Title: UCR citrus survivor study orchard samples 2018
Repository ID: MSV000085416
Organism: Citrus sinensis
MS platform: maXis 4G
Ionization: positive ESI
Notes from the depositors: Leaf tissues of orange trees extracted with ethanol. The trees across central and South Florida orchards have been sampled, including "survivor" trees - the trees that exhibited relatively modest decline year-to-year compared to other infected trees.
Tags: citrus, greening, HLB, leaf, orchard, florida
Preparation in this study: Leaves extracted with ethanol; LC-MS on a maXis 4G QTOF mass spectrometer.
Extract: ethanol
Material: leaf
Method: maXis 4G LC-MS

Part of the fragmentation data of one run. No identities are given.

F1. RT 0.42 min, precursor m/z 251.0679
mass/charge, relative abundance
251.0676, 100
195.0656, 9
105.0309, 5
197.0540, 4
129.0161, 4
239.0494, 3
168.0673, 3
111.0098, 3
87.0481, 3
149.0118, 3
163.0320, 3
164.0552, 3
191.0616, 2
193.0477, 2
170.0358, 2
195.0238, 2
126.0543, 2
177.0576, 2
147.0448, 2
138.0556, 2
116.0696, 2
136.0607, 2
164.9986, 2
187.0329, 2
232.0866, 2
238.0397, 2
134.1038, 2
163.0781, 2

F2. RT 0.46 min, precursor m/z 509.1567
mass/charge, relative abundance
281.0806, 100
251.0683, 35
282.0811, 29
299.0901, 21
127.0387, 15
327.1592, 10
265.0813, 10
345.2432, 8
269.0798, 6
259.0975, 6
265.1537, 6
300.0899, 6
252.0683, 5
268.1026, 5
182.0801, 5
145.0297, 5
128.0427, 5
289.0916, 5
283.0827, 4
245.1192, 4
120.0809, 4
177.0532, 4
271.0887, 3
231.0843, 3
229.0874, 3

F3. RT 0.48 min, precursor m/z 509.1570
mass/charge, relative abundance
281.0787, 100
251.0672, 48
299.0893, 16
177.0539, 16
282.0791, 14
127.0372, 10
252.0715, 9
289.0910, 6
268.1062, 6
265.0798, 6
229.0857, 6
345.2380, 5
132.1000, 5
269.0843, 4
221.0945, 4
230.0887, 4
243.1769, 4
254.0554, 3
145.0294, 3
261.0574, 3
265.1556, 3

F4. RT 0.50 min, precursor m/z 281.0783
mass/charge, relative abundance
281.0774, 100
229.0839, 26
127.0410, 23
85.0286, 21
152.0595, 19
246.0123, 19
136.0629, 19
177.0365, 17
234.0017, 16
208.9924, 14
243.0393, 14
117.0340, 14
120.0654, 14
249.0695, 14
162.9695, 13
165.0548, 13
192.0400, 13
275.0482, 13
97.0253, 12
132.1049, 12
145.0480, 12
159.0774, 12
186.9857, 12
105.0443, 12
173.0527, 12
205.0930, 12
206.9785, 12
215.0412, 12

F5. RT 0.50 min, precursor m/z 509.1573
mass/charge, relative abundance
281.0793, 100
251.0693, 37
299.0907, 25
282.0810, 12
269.0788, 10
265.0837, 9
252.0709, 6
265.1563, 5
289.0917, 5
136.0614, 4
127.0420, 4
229.0854, 4
268.1063, 4
300.0934, 4
177.0532, 4
185.0427, 4
230.0923, 3

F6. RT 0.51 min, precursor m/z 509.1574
mass/charge, relative abundance
281.0800, 100
251.0682, 32
282.0843, 19
299.0889, 17
265.0833, 11
252.0717, 8
265.1538, 6
300.0933, 5
136.0637, 5
177.0543, 5
269.0800, 5
185.0448, 4
268.1024, 4
289.0865, 4
270.0782, 4
345.2427, 4
266.0827, 3

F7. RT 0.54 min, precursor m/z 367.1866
mass/charge, relative abundance
367.1887, 100
160.0763, 93
121.0639, 58
322.1268, 27
138.0890, 25
365.1121, 15
249.0428, 11
188.0695, 10
347.0209, 10
138.0486, 8
185.0391, 8
203.0582, 8
274.9872, 8
177.0530, 8
188.9750, 8
213.0538, 8
255.0396, 7
105.0377, 6
153.0672, 6
186.9927, 6
323.1325, 6
251.0663, 6
365.0742, 6
112.9892, 6
120.0884, 6
124.0714, 6
141.0294, 6
178.9777, 6

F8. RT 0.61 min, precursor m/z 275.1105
mass/charge, relative abundance
275.1120, 100
259.0936, 37
229.0864, 34
175.0363, 30
229.0456, 21
248.0490, 19
193.0395, 16
127.0373, 14
230.0890, 14
200.0421, 14
111.0491, 13
219.0658, 11
134.0083, 11
265.0219, 11
257.0354, 10
262.0588, 10
172.0995, 10
110.0317, 10
186.9684, 10
203.0874, 10
265.0509, 10
161.0565, 10
235.0179, 10
159.0384, 9
185.0112, 9
128.0620, 9
184.0311, 9
225.1091, 9

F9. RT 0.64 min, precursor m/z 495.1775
mass/charge, relative abundance
265.0837, 100
267.1004, 43
251.0674, 37
266.0875, 18
265.1535, 12
268.1034, 7
177.0546, 6
267.0444, 6
285.1075, 5
229.0866, 5
145.0280, 5
252.0739, 4
269.0825, 4
105.0320, 3

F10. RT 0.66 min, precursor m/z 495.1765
mass/charge, relative abundance
265.0848, 100
267.0986, 47
251.0671, 31
266.0855, 16
177.0544, 15
265.1542, 11
252.0735, 8
229.0895, 8
268.1039, 7
269.0778, 7
267.0430, 6
337.0470, 5
120.0804, 4
271.0905, 4
243.1032, 3
285.0493, 3

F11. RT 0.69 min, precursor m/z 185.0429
mass/charge, relative abundance
185.0421, 100
170.0415, 98
126.0119, 69
143.0243, 64
179.0505, 42
152.0364, 40
157.1460, 31
131.0480, 30
84.9994, 26
161.0409, 25
167.1094, 24
143.9612, 21
143.0016, 20
145.0639, 20
168.9982, 20
97.9686, 20
155.0578, 19
137.0586, 18
167.0154, 17
142.9610, 16
146.8735, 16
86.9564, 16
134.0326, 16
144.0888, 16
82.9603, 15
182.0521, 15
127.0046, 14
141.0730, 14

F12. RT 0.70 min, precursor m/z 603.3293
mass/charge, relative abundance
345.2413, 100
229.0878, 36
349.1445, 36
243.1704, 35
327.1572, 34
281.0793, 25
125.0559, 25
289.0860, 20
386.1136, 18
287.0702, 18
346.2404, 18
203.1768, 16
259.0925, 14
288.1136, 12
289.0316, 11
289.1299, 11
282.0846, 10
287.1112, 9
147.0493, 9
337.0508, 9
288.0802, 9
377.1381, 9
183.0976, 8
328.0867, 8
347.2477, 8
121.1023, 8
219.0211, 8
244.1745, 8

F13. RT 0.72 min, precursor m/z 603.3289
mass/charge, relative abundance
345.2393, 100
349.1404, 99
243.1731, 52
289.0900, 46
327.1590, 40
346.2423, 40
229.0843, 38
287.1133, 34
125.0546, 24
243.0469, 21
281.0799, 18
259.0922, 16
81.0320, 14
386.1086, 12
275.1081, 11
361.2380, 11
107.0794, 11
287.0692, 11
368.1906, 11
300.0247, 10
378.0171, 10
156.9792, 9
524.5984, 9
245.1220, 9
266.0381, 9
365.0298, 9
259.0430, 8
341.0142, 8

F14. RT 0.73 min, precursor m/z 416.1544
mass/charge, relative abundance
139.0387, 100
416.1576, 27
191.1177, 11
254.0973, 11
116.0710, 11
105.0349, 9
160.0747, 8
229.0845, 6
140.0444, 4
177.0551, 4
301.0856, 3
127.0382, 3
245.1172, 3
119.0719, 3

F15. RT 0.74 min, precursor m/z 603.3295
mass/charge, relative abundance
345.2404, 100
349.1409, 59
243.1751, 39
346.2455, 36
125.0586, 34
289.0954, 31
327.1621, 30
81.0307, 24
287.0752, 22
287.1045, 18
259.0486, 13
281.0737, 13
289.1241, 11
177.0499, 10
284.9973, 10
246.1226, 9
271.0996, 9
183.1007, 9
199.9787, 9
85.0285, 9
243.0505, 9
265.1540, 9
290.0960, 9
337.0931, 8
262.1797, 8
229.0876, 8
328.1592, 8
376.0378, 8

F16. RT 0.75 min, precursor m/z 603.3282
mass/charge, relative abundance
345.2408, 100
289.0880, 87
349.1454, 59
243.1714, 51
125.0567, 35
346.2443, 30
337.0525, 26
327.1626, 24
244.1740, 24
259.0953, 23
287.0716, 21
229.0842, 17
129.0176, 17
281.0758, 17
228.0835, 14
107.0869, 13
151.0389, 13
81.0309, 13
243.0475, 12
365.1013, 12
219.0224, 12
343.2285, 12
347.2487, 11
255.0452, 11
213.0599, 11
238.0083, 11
245.1214, 11
369.0368, 10

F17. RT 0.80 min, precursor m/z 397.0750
mass/charge, relative abundance
397.0763, 100
386.1134, 43
281.0749, 43
229.1230, 26
229.0873, 26
259.1085, 23
166.0860, 22
160.0604, 20
120.0817, 17
189.0560, 17
215.0217, 17
167.0886, 16
197.0138, 15
395.1000, 14
267.0010, 13
361.0597, 13
213.1133, 13
331.0554, 13
140.0735, 12
148.0727, 12
265.0824, 12
105.0326, 12
167.0673, 11
149.0561, 11
216.7731, 11
371.0346, 11
395.0590, 11
114.0508, 11

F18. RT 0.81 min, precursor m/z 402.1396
mass/charge, relative abundance
240.0880, 100
402.1417, 93
177.0553, 71
241.0914, 41
139.0381, 22
229.0898, 22
166.0862, 22
114.0561, 20
267.0324, 18
233.1141, 13
151.0383, 12
201.0865, 12
378.0275, 12
163.0408, 11
121.0275, 11
369.1147, 11
243.1712, 11
319.0532, 11
392.0612, 10
197.0134, 10
147.0297, 10
308.9545, 10
132.9923, 9
222.0349, 9
259.0949, 9
199.0133, 9
215.0148, 9
297.0293, 9

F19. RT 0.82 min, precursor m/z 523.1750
mass/charge, relative abundance
281.0806, 100
265.0844, 69
265.1516, 58
259.0967, 45
177.0550, 34
229.0869, 34
188.0708, 33
267.1016, 30
245.1180, 28
266.0870, 26
289.0901, 21
105.0350, 15
282.0836, 15
205.0903, 13
127.0409, 13
260.1050, 13
521.1463, 11
147.0439, 10
175.0394, 10
81.0291, 10
287.0721, 9
105.0901, 9
147.0710, 9
309.0128, 9
248.1245, 8
412.1580, 8
299.0907, 8
244.0659, 7

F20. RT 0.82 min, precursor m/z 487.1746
mass/charge, relative abundance
259.0970, 100
229.0866, 27
260.1013, 14
243.1006, 13
229.0508, 9
189.0549, 6
245.1150, 5
230.0908, 5
261.0570, 4
244.1060, 4
227.0677, 4
205.0518, 4
259.0546, 3
166.0863, 3

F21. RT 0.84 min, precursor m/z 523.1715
mass/charge, relative abundance
265.0837, 100
281.0788, 59
188.0693, 31
259.0955, 28
265.1519, 22
177.0550, 21
289.0905, 18
282.0842, 17
229.0861, 17
267.0995, 17
245.1174, 15
266.0815, 12
145.0287, 12
205.0991, 12
206.0998, 11
146.0594, 11
267.0420, 11
360.0891, 8
260.1035, 8
276.1309, 8
359.0378, 8
203.0426, 8
259.0403, 7
509.4862, 7
262.0663, 7
299.0865, 7
129.0715, 6
175.0358, 6

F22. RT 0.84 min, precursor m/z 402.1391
mass/charge, relative abundance
240.0871, 100
177.0543, 87
402.1397, 64
229.0877, 47
223.0603, 45
213.0518, 33
268.1073, 26
303.0638, 26
86.0956, 24
349.0679, 24
193.1070, 23
173.0737, 22
265.7888, 21
373.0411, 21
306.2445, 21
81.0299, 20
316.7794, 19
145.0113, 19
271.1790, 18
334.1228, 18
160.9903, 18
259.1017, 18
139.0308, 17
140.0421, 17
216.0424, 17
255.1014, 17
399.1247, 17
202.9760, 17

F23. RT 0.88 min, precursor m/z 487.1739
mass/charge, relative abundance
259.0966, 100
260.1000, 20
229.0862, 20
243.1023, 12
245.1159, 10
229.0495, 9
227.0711, 8
189.0534, 6
230.0870, 5
259.0439, 4
244.1062, 4
261.0584, 3

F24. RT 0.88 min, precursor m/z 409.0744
mass/charge, relative abundance
233.0249, 100
250.9989, 83
105.0335, 49
229.0843, 41
185.0371, 38
177.0542, 36
236.9856, 35
141.0257, 34
367.1562, 33
307.0553, 30
369.0077, 30
387.1159, 29
170.9615, 28
272.9949, 28
189.0065, 26
259.1016, 25
315.1119, 25
165.0586, 24
195.0722, 24
211.9976, 23
212.9943, 23
179.0616, 22
196.0684, 22
219.9761, 22
207.0126, 22
322.0850, 22
256.0642, 21
162.9102, 20

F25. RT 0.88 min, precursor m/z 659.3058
mass/charge, relative abundance
337.0541, 100
345.2452, 35
338.0550, 18
221.1921, 17
127.0384, 16
229.0869, 16
346.2520, 14
339.0608, 11
343.0460, 11
344.0898, 10
398.1017, 10
397.0652, 10
345.1641, 9
138.0515, 9
331.1102, 9
393.1019, 9
345.0902, 8
460.2786, 8
186.0263, 8
405.2195, 8
643.0815, 8
328.0636, 8
177.0531, 7
399.1393, 7
178.0598, 7
183.1070, 7
203.0558, 7
243.2256, 7

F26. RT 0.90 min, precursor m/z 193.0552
mass/charge, relative abundance
161.0355, 100
134.0158, 42
170.0420, 40
123.9653, 28
146.9817, 24
101.0245, 21
135.0433, 20
170.1776, 16
129.0295, 15
179.0485, 15
171.0233, 15
178.0277, 14
128.9529, 13
179.0284, 13
150.0131, 13
168.9612, 13
176.9874, 12
147.0181, 12
97.0699, 12
151.9803, 12
168.0562, 11
111.0415, 10
157.0629, 10
85.0270, 10
93.0688, 10
146.0629, 10
190.0597, 10
108.9573, 10

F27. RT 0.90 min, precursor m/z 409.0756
mass/charge, relative abundance
409.0768, 100
185.0423, 60
233.0273, 51
229.0870, 30
105.0341, 29
177.0489, 28
407.1491, 24
243.0675, 23
197.0089, 21
214.1098, 20
158.9958, 18
393.0393, 17
199.0302, 17
162.0907, 16
271.0422, 16
109.0269, 15
387.0008, 14
176.9996, 14
180.9990, 14
114.9477, 13
213.0539, 13
230.0256, 13
227.0658, 12
293.1001, 12
258.0929, 11
94.0674, 11
192.0092, 11
243.1055, 11

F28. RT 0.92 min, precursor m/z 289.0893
mass/charge, relative abundance
289.0929, 100
229.0845, 76
251.0702, 52
275.0751, 28
266.0714, 25
243.0456, 17
257.0649, 16
269.0793, 15
175.0385, 14
213.0559, 10
248.0587, 8
237.0426, 8
267.0755, 8
214.0556, 8
271.0754, 8
272.0803, 7
127.0342, 6
267.0033, 6
230.0840, 6
211.0717, 5
119.0535, 5
251.0242, 5
227.1445, 5
98.9746, 5
141.0697, 5
266.3103, 5
144.0587, 4
258.0845, 4

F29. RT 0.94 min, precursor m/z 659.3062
mass/charge, relative abundance
337.0531, 100
345.2425, 58
338.0550, 27
399.1213, 25
339.0644, 17
81.0304, 16
163.1504, 13
245.1168, 11
419.1507, 11
397.0721, 11
313.0279, 11
229.0881, 9
347.0508, 9
346.2462, 9
128.0450, 9
279.0523, 9
259.0973, 8
471.0669, 8
455.9067, 8
547.5587, 8
283.1184, 8
365.1103, 8
230.0906, 7
249.0625, 7
349.0375, 7
247.0672, 7
273.0727, 7
312.0800, 7

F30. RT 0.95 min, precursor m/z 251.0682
mass/charge, relative abundance
251.0692, 100
136.0618, 2
161.0130, 2
145.0287, 2
105.0337, 2
227.0807, 2
160.8537, 2
164.0412, 2
85.0647, 2
228.9700, 2
103.0419, 1
83.0147, 1
204.0584, 1
225.0040, 1
195.0542, 1
192.9978, 1
217.0170, 1
81.0322, 1
147.0393, 1
173.0948, 1
176.0726, 1
229.0841, 1
196.9795, 1
157.0485, 1
169.0491, 1
229.8136, 1
175.9662, 1
217.1231, 1

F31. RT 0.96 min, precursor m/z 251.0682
mass/charge, relative abundance
251.0685, 100
136.0622, 5
105.0285, 3
204.1069, 2
241.0537, 2
123.0351, 2
131.0502, 2
136.9315, 2
214.9959, 2
195.0732, 2
188.0697, 2
138.0510, 2
99.0449, 2
77.0364, 1
137.0644, 1
160.0008, 1
164.0378, 1
183.0839, 1
206.2035, 1
201.0540, 1
234.2848, 1
84.0823, 1
111.0065, 1
146.0267, 1
167.1037, 1
183.0659, 1
129.0694, 1
169.0189, 1

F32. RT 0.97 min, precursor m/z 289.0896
mass/charge, relative abundance
289.0907, 100
229.0864, 78
251.0717, 52
275.0736, 50
243.0496, 24
175.0408, 14
269.0763, 13
230.0864, 11
248.0615, 9
257.0641, 8
280.0811, 8
230.1138, 8
285.0398, 8
267.0356, 7
287.0768, 7
285.0128, 7
127.0387, 6
187.0396, 6
185.0609, 6
211.0743, 6
231.0427, 6
271.0758, 6
230.9755, 5
243.1050, 5
266.0887, 5
187.0751, 5
98.9716, 5
237.0423, 5

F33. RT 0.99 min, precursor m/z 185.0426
mass/charge, relative abundance
185.0420, 100
152.0317, 14
161.0352, 14
170.0382, 14
159.0450, 12
143.0260, 9
131.0911, 8
160.0392, 8
164.0424, 7
142.9629, 7
161.1806, 7
156.0657, 6
159.9642, 6
131.9707, 6
145.0417, 6
97.9693, 6
141.0539, 6
157.0642, 6
182.0550, 6
82.0512, 5
123.8775, 5
160.9677, 5
164.1055, 5
129.0668, 5
155.0883, 5
166.0826, 4
98.9770, 4
180.2308, 3

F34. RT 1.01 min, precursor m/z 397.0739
mass/charge, relative abundance
397.0755, 100
386.1084, 12
395.1140, 10
105.0363, 9
271.0402, 8
265.0847, 8
267.0335, 7
257.0292, 7
190.0114, 6
240.0381, 6
239.0338, 5
177.0569, 5
233.0271, 5
307.1645, 5
228.9977, 5
395.0563, 5
103.0406, 5
145.0092, 5
385.9111, 5
218.9978, 4
203.0950, 4
281.0768, 4
248.9921, 4
263.0640, 4
377.0295, 4
199.0718, 4
260.1254, 4
267.0048, 4

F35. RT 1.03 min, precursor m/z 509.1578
mass/charge, relative abundance
281.0790, 100
251.0690, 48
282.0820, 27
299.0905, 22
265.0844, 19
265.1567, 18
345.2399, 10
177.0540, 10
252.0737, 7
243.1725, 7
269.0818, 7
300.0952, 6
283.0875, 5
185.0435, 5
267.0990, 4
145.0237, 4
125.0546, 4
105.0324, 4
229.0857, 3
245.1259, 3
169.0533, 3

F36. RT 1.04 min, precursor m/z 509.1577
mass/charge, relative abundance
281.0789, 100
251.0693, 47
299.0882, 21
282.0801, 12
265.1547, 11
185.0432, 10
345.2418, 9
269.0811, 9
252.0735, 9
177.0555, 9
265.0838, 8
243.1748, 4
300.0935, 4
349.1403, 3

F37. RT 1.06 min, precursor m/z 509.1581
mass/charge, relative abundance
281.0786, 100
251.0683, 34
299.0910, 29
265.1557, 22
282.0859, 15
185.0419, 14
269.0803, 12
177.0545, 11
345.2380, 9
252.0649, 5
300.0959, 5
265.0864, 5
243.1720, 4
242.0986, 4
267.1006, 3
266.1627, 3

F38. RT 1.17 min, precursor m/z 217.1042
mass/charge, relative abundance
217.1056, 100
105.0326, 69
173.0812, 61
170.0395, 27
158.9959, 24
174.0906, 23
198.0771, 22
128.0690, 19
200.0660, 19
98.9740, 17
154.0416, 12
161.0338, 12
176.0385, 12
139.9783, 11
148.0080, 10
152.0310, 10
202.0918, 10
172.0518, 10
128.0969, 10
121.0166, 9
145.0508, 9
200.1384, 9
84.0797, 9
128.9824, 9
198.0333, 9
84.8695, 9
132.9694, 9
152.1892, 9

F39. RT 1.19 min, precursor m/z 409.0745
mass/charge, relative abundance
409.0768, 100
233.0280, 77
177.0542, 75
199.0388, 56
105.0334, 39
145.0277, 24
386.9979, 18
91.0553, 13
407.1535, 13
215.0087, 12
320.0432, 12
236.9828, 12
251.0004, 11
165.0621, 11
219.9448, 11
298.9787, 10
237.9983, 10
109.0281, 10
323.1037, 10
116.0030, 10
146.0358, 9
192.9758, 9
209.1615, 9
387.1145, 9
107.0535, 9
293.2000, 9
310.0643, 9
146.9981, 9

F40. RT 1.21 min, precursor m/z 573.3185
mass/charge, relative abundance
345.2409, 100
349.1442, 45
177.0541, 38
265.1538, 36
243.1717, 35
188.0694, 21
81.0299, 20
205.0986, 19
125.0590, 18
346.2450, 17
337.0521, 16
529.1558, 14
327.1614, 12
259.0937, 12
183.0972, 9
266.1552, 9
229.0946, 8
331.1029, 8
261.0598, 7
322.2187, 7
292.0820, 6
487.1460, 6
328.1642, 5
244.1769, 5
260.0966, 5
571.1345, 5
251.1323, 5
143.0715, 5

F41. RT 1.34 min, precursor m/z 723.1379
mass/charge, relative abundance
409.0739, 100
177.0564, 37
233.0269, 27
337.0498, 20
411.0919, 20
199.0353, 16
410.0773, 11
265.1580, 10
265.0818, 5
267.0972, 5
145.0263, 5
229.0855, 5
105.0340, 5
415.0997, 4
412.1353, 4
411.1322, 4
178.0536, 4
412.1156, 4
338.0483, 4
311.1051, 3
419.1038, 3
201.0092, 3
261.0641, 3
297.0653, 3
300.1323, 3

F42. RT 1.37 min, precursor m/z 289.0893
mass/charge, relative abundance
229.0844, 100
289.0907, 98
127.0381, 68
230.1180, 53
272.1282, 35
251.0683, 33
287.0698, 26
202.0867, 25
285.0110, 19
266.0719, 19
109.0282, 17
144.0819, 12
275.0798, 12
120.0787, 11
231.0490, 10
253.0767, 10
175.0395, 9
244.1308, 9
248.9922, 9
85.0289, 9
81.0330, 8
232.0964, 8
156.9799, 8
174.0934, 8
181.0354, 8
231.1263, 7
232.0526, 7
174.9863, 7

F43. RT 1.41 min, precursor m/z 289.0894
mass/charge, relative abundance
289.0905, 100
230.1171, 54
229.0861, 47
251.0644, 30
202.0850, 29
272.1292, 23
275.0727, 22
200.0688, 19
269.0785, 15
230.0912, 10
244.1347, 9
267.0047, 8
231.1238, 7
243.0557, 7
215.0653, 6
285.0320, 6
144.0802, 6
163.0372, 6
172.0754, 6
128.0486, 5
285.0087, 5
158.0582, 5
171.1142, 5
230.9885, 5
260.1320, 5
100.9963, 5
203.0869, 5
127.0382, 5

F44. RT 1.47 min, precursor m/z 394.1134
mass/charge, relative abundance
268.0829, 100
127.0383, 46
124.0390, 23
394.1130, 16
177.0547, 13
128.0416, 9
269.0818, 7
250.0725, 7
99.0464, 5
85.0293, 5
178.0633, 5
257.0348, 4
213.1128, 4
371.0268, 4
392.1301, 4
311.0742, 4
270.0862, 4
230.0831, 3
117.0334, 3
353.0789, 3

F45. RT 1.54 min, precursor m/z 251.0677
mass/charge, relative abundance
251.0696, 100
105.0320, 20
145.0297, 13
177.0553, 10
195.0671, 10
173.0979, 9
146.0003, 8
182.1621, 7
203.9874, 7
166.0922, 7
244.0760, 7
128.0072, 6
200.0605, 6
202.0713, 6
131.0498, 6
186.9251, 6
248.0332, 6
90.0577, 6
107.0502, 6
147.0659, 5
150.9912, 5
170.1092, 5
183.0412, 5
203.0194, 5
175.1475, 5
187.1282, 5
147.0819, 5
165.0531, 5

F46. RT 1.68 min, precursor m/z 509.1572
mass/charge, relative abundance
281.0792, 100
251.0697, 49
299.0897, 20
265.0880, 18
282.0819, 18
252.0710, 9
269.0818, 9
177.0551, 5
245.1074, 5
259.1048, 5
300.0946, 4
260.0930, 4
265.0593, 4
177.0333, 3
229.0867, 3
266.0875, 3
283.0814, 3
491.2856, 3
249.1081, 3

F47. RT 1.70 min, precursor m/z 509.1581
mass/charge, relative abundance
281.0793, 100
251.0687, 52
299.0883, 21
269.0781, 19
282.0832, 18
177.0549, 13
252.0718, 10
265.0874, 9
506.2330, 8
507.2422, 7
145.0297, 6
209.0830, 6
167.0732, 6
179.0689, 5
151.0380, 5
507.2720, 5
509.1552, 5
175.0796, 5
183.0699, 4
265.1547, 4
169.0502, 4
265.0403, 3
301.0874, 3
397.1050, 3
163.0399, 3
181.0566, 3
270.0858, 3
223.0922, 3

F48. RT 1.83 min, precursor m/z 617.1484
mass/charge, relative abundance
617.1514, 100
274.0688, 91
599.1450, 15
367.1343, 13
331.0999, 11
287.0695, 11
600.1349, 10
497.1038, 8
259.0938, 7
479.0932, 7
457.1108, 6
149.0217, 6
463.1153, 6
252.0873, 6
509.1039, 6
151.0423, 6
275.0719, 5
355.0748, 5
230.0844, 5
260.1015, 5
229.0876, 5
125.0582, 5
153.0158, 5
325.0674, 5
201.0084, 5
267.0598, 5
193.0486, 5
541.1180, 5

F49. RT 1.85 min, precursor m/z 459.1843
mass/charge, relative abundance
229.0867, 100
459.1840, 69
457.1698, 18
230.0880, 12
289.0544, 10
175.0406, 7
413.1765, 6
287.0370, 5
415.1970, 5
169.1214, 4
187.0402, 4
373.1886, 4
152.0695, 4
211.1405, 3
120.0786, 3

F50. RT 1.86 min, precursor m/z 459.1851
mass/charge, relative abundance
229.0862, 100
457.1693, 13
230.0890, 13
175.0389, 7
169.1244, 6
415.1971, 5
413.1803, 5
120.0821, 4
127.0372, 4
229.0501, 3
187.0393, 3
169.0987, 3
457.2424, 3

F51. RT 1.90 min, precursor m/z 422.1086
mass/charge, relative abundance
422.1107, 100
124.0379, 73
250.0733, 65
106.0293, 60
404.0999, 49
268.0813, 39
127.0397, 36
269.0880, 35
131.0480, 32
259.0631, 30
99.0434, 28
275.0476, 21
157.0665, 20
229.0799, 19
202.0528, 18
195.1025, 17
145.0284, 16
188.0678, 16
207.0618, 14
227.1832, 14
176.0780, 13
228.0609, 13
420.2233, 13
264.0070, 12
206.0806, 12
163.0372, 12
180.0780, 12
119.0890, 11
